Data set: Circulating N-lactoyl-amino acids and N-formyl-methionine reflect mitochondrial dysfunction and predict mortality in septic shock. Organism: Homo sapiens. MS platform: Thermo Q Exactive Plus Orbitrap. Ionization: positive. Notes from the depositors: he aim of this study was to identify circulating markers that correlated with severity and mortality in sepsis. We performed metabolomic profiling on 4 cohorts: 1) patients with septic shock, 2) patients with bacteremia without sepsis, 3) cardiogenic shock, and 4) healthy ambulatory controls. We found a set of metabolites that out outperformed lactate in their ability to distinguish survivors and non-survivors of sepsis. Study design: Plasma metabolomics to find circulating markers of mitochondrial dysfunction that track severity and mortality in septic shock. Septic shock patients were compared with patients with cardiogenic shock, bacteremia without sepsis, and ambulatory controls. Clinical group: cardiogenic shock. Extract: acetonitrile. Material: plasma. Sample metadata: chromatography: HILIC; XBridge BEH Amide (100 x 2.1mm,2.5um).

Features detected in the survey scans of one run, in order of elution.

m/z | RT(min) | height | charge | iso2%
278.903 | 4.20 | 8.0e3 | - | -
269.211 | 4.20 | 7.7e3 | - | -
133.079 | 4.22 | 9.5e3 | - | -
134.073 | 4.25 | 7.3e3 | - | -
135.066 | 4.25 | 7.1e3 | - | -
127.075 | 4.27 | 1.2e4 | - | -
304.899 | 4.27 | 1.0e4 | - | -
290.105 | 4.27 | 8.6e3 | - | -
168.096 | 4.27 | 8.5e3 | - | -
153.102 | 4.27 | 6.7e3 | - | -
144.065 | 4.29 | 1.7e4 | - | -
284.889 | 4.29 | 1.6e4 | - | -
335.869 | 4.29 | 1.5e4 | - | -
352.832 | 4.29 | 9.6e3 | - | -
346.020 | 4.29 | 7.8e3 | - | -
145.108 | 4.29 | 7.6e3 | - | -
390.853 | 4.29 | 7.5e3 | - | -
177.139 | 4.29 | 7.4e3 | - | -
100.059 | 4.31 | 1.1e4 | - | -
158.118 | 4.31 | 9.6e3 | - | -
425.859 | 4.31 | 9.6e3 | - | -
261.077 | 4.31 | 8.8e3 | - | -
257.100 | 4.31 | 7.6e3 | - | -
123.080 | 4.31 | 6.3e3 | - | -
200.004 | 4.33 | 1.2e4 | - | -
144.085 | 4.33 | 1.2e4 | - | -
138.017 | 4.33 | 1.0e4 | - | -
126.103 | 4.33 | 1.0e4 | - | -
395.195 | 4.33 | 9.7e3 | - | -
460.840 | 4.33 | 8.1e3 | - | -
186.938 | 4.33 | 7.6e3 | - | -
398.840 | 4.36 | 2.0e4 | - | -
354.876 | 4.36 | 1.3e4 | - | -
270.912 | 4.36 | 1.3e4 | - | -
112.062 | 4.36 | 1.2e4 | - | -
169.980 | 4.36 | 1.2e4 | - | -
244.876 | 4.36 | 9.2e3 | - | -
324.881 | 4.36 | 9.2e3 | - | -
138.091 | 4.38 | 7.8e3 | - | -
170.081 | 4.40 | 9.4e3 | - | -
401.898 | 4.42 | 9.6e3 | - | -
113.082 | 4.42 | 9.4e3 | - | -
167.082 | 4.42 | 8.8e3 | - | -
501.198 | 4.42 | 8.1e3 | - | -
348.843 | 4.44 | 1.2e4 | - | -
87.046 | 4.44 | 8.4e3 | - | -
134.063 | 4.44 | 8.2e3 | - | -
174.128 | 4.44 | 6.9e3 | - | -
162.951 | 4.47 | 1.9e4 | - | -
218.917 | 4.47 | 1.4e4 | - | -
479.216 | 4.47 | 6.6e3 | - | -
247.166 | 4.49 | 1.6e4 | - | -
127.075 | 4.49 | 9.9e3 | - | -
105.066 | 4.51 | 9.3e3 | - | -
198.087 | 4.51 | 9.0e3 | - | -
324.158 | 4.51 | 7.5e3 | - | -
351.900 | 4.51 | 7.2e3 | - | -
156.138 | 4.51 | 6.3e3 | - | -
158.012 | 4.53 | 1.5e4 | - | -
242.973 | 4.53 | 8.3e3 | - | -
154.061 | 4.55 | 1.6e4 | - | -
359.887 | 4.55 | 1.4e4 | - | -
403.877 | 4.55 | 1.0e4 | - | -
199.108 | 4.55 | 8.2e3 | - | -
80.954 | 4.55 | 7.4e3 | - | -
277.071 | 4.55 | 7.3e3 | - | -
226.930 | 4.58 | 1.8e4 | - | -
351.158 | 4.58 | 1.0e4 | - | -
171.101 | 4.58 | 9.8e3 | - | -
168.077 | 4.58 | 8.6e3 | - | -
125.060 | 4.58 | 8.5e3 | - | -
98.043 | 4.58 | 8.1e3 | - | -
228.196 | 4.58 | 7.8e3 | - | -
346.131 | 4.58 | 7.6e3 | - | -
246.951 | 4.58 | 7.5e3 | - | -
360.127 | 4.58 | 7.4e3 | - | -
244.954 | 4.60 | 1.9e4 | - | -
94.930 | 4.60 | 1.2e4 | - | -
127.075 | 4.62 | 1.2e4 | - | -
271.973 | 4.62 | 1.1e4 | - | -
229.905 | 4.62 | 8.2e3 | - | -
245.936 | 4.64 | 1.1e4 | - | -
91.029 | 4.66 | 6.4e3 | - | -
222.112 | 4.69 | 2.0e4 | - | -
156.113 | 4.69 | 8.6e3 | - | -
148.993 | 4.71 | 9.3e3 | - | -
111.044 | 4.73 | 7.4e3 | - | -
117.113 | 4.73 | 6.8e3 | - | -
266.866 | 4.77 | 1.7e4 | - | -
154.061 | 4.77 | 1.5e4 | - | -
118.091 | 4.77 | 1.4e4 | - | -
414.871 | 4.77 | 1.2e4 | - | -
179.035 | 4.77 | 1.2e4 | - | -
104.053 | 4.77 | 1.1e4 | - | -
144.085 | 4.77 | 1.1e4 | - | -
157.086 | 4.77 | 9.8e3 | - | -
236.922 | 4.77 | 7.5e3 | - | -
138.091 | 4.77 | 7.1e3 | - | -
189.179 | 4.80 | 1.5e4 | - | -
297.913 | 4.80 | 1.4e4 | - | -
202.994 | 4.80 | 1.1e4 | - | -
310.131 | 4.80 | 9.8e3 | - | -
100.059 | 4.80 | 9.3e3 | - | -
376.858 | 4.82 | 1.7e4 | - | -
167.105 | 4.82 | 1.5e4 | - | -
348.926 | 4.82 | 1.4e4 | - | -
120.966 | 4.82 | 1.3e4 | - | -
311.908 | 4.82 | 1.3e4 | - | -
367.991 | 4.82 | 9.6e3 | - | -
351.158 | 4.82 | 9.4e3 | - | -
235.129 | 4.82 | 8.5e3 | - | -
190.050 | 4.82 | 7.8e3 | - | -
162.009 | 4.84 | 1.4e4 | - | -
227.991 | 4.84 | 1.2e4 | - | -
127.075 | 4.84 | 1.2e4 | - | -
155.974 | 4.84 | 1.1e4 | - | -
310.904 | 4.84 | 9.7e3 | - | -
222.005 | 4.86 | 1.9e4 | - | -
118.082 | 4.86 | 1.4e4 | - | -
396.848 | 4.86 | 1.3e4 | - | -
100.087 | 4.86 | 1.0e4 | - | -
160.181 | 4.88 | 1.7e4 | - | -
175.985 | 4.88 | 1.3e4 | - | -
350.918 | 4.88 | 1.3e4 | - | -
362.957 | 4.88 | 1.2e4 | - | -
162.899 | 4.88 | 1.1e4 | - | -
125.096 | 4.88 | 1.0e4 | - | -
268.902 | 4.88 | 9.7e3 | - | -
154.061 | 4.91 | 2.0e4 | - | -
76.039 | 4.91 | 1.8e4 | - | -
438.859 | 4.93 | 2.1e4 | - | -
335.926 | 4.93 | 2.0e4 | - | -
302.974 | 4.93 | 1.6e4 | - | -
159.970 | 4.93 | 1.2e4 | - | -
186.918 | 4.93 | 1.0e4 | - | -
278.954 | 4.93 | 9.9e3 | - | -
167.107 | 4.93 | 9.4e3 | - | -
108.081 | 4.93 | 9.1e3 | - | -
144.921 | 4.93 | 7.4e3 | - | -
139.988 | 4.95 | 1.5e4 | - | -
308.933 | 4.95 | 1.4e4 | - | -
118.090 | 4.95 | 1.2e4 | - | -
145.931 | 4.95 | 1.2e4 | - | -
402.098 | 4.95 | 1.1e4 | - | -
346.131 | 4.95 | 8.3e3 | - | -
395.195 | 4.95 | 7.5e3 | - | -
119.060 | 4.97 | 1.2e4 | - | -
133.079 | 4.97 | 1.1e4 | - | -
112.059 | 4.97 | 7.5e3 | - | -
235.921 | 5.02 | 1.4e4 | - | -
548.865 | 5.02 | 1.3e4 | - | -
416.373 | 5.02 | 7.4e3 | - | -
312.892 | 5.04 | 1.6e4 | - | -
570.846 | 5.04 | 1.4e4 | - | -
227.991 | 5.04 | 1.1e4 | - | -
304.061 | 5.04 | 1.1e4 | - | -
282.950 | 5.04 | 1.1e4 | - | -
136.087 | 5.04 | 9.7e3 | - | -
438.916 | 5.06 | 2.0e4 | - | -
180.978 | 5.06 | 1.4e4 | - | -
414.897 | 5.06 | 1.1e4 | - | -
101.107 | 5.06 | 1.1e4 | - | -
111.044 | 5.06 | 8.8e3 | - | -
544.822 | 5.06 | 8.6e3 | - | -
508.846 | 5.06 | 8.0e3 | - | -
127.075 | 5.08 | 1.4e4 | - | -
84.064 | 5.08 | 9.7e3 | - | -
251.952 | 5.08 | 9.5e3 | - | -
311.908 | 5.08 | 9.2e3 | - | -
246.965 | 5.10 | 1.2e4 | - | -
403.877 | 5.10 | 7.1e3 | - | -
144.063 | 5.13 | 1.9e4 | - | -
261.088 | 5.13 | 1.6e4 | - | -
98.975 | 5.13 | 1.3e4 | - | -
146.060 | 5.13 | 1.2e4 | - | -
376.942 | 5.13 | 1.2e4 | - | -
401.898 | 5.13 | 1.1e4 | - | -
200.894 | 5.13 | 1.1e4 | - | -
125.082 | 5.13 | 9.2e3 | - | -
208.118 | 5.13 | 7.8e3 | - | -
464.882 | 5.15 | 2.0e4 | - | -
105.074 | 5.15 | 1.5e4 | - | -
372.887 | 5.15 | 1.4e4 | - | -
316.188 | 5.15 | 1.3e4 | - | -
480.926 | 5.15 | 1.2e4 | - | -
120.940 | 5.15 | 1.2e4 | - | -
247.004 | 5.15 | 1.1e4 | - | -
119.060 | 5.15 | 9.6e3 | - | -
136.097 | 5.15 | 9.1e3 | - | -
157.086 | 5.15 | 8.1e3 | - | -
374.962 | 5.17 | 1.5e4 | - | -
252.890 | 5.17 | 1.2e4 | - | -
203.053 | 5.17 | 1.2e4 | - | -
528.849 | 5.17 | 9.0e3 | - | -
338.162 | 5.17 | 8.6e3 | - | -
418.856 | 5.19 | 1.8e4 | - | -
150.091 | 5.19 | 1.1e4 | - | -
226.107 | 5.19 | 1.0e4 | - | -
167.081 | 5.19 | 9.7e3 | - | -
294.939 | 5.19 | 9.6e3 | - | -
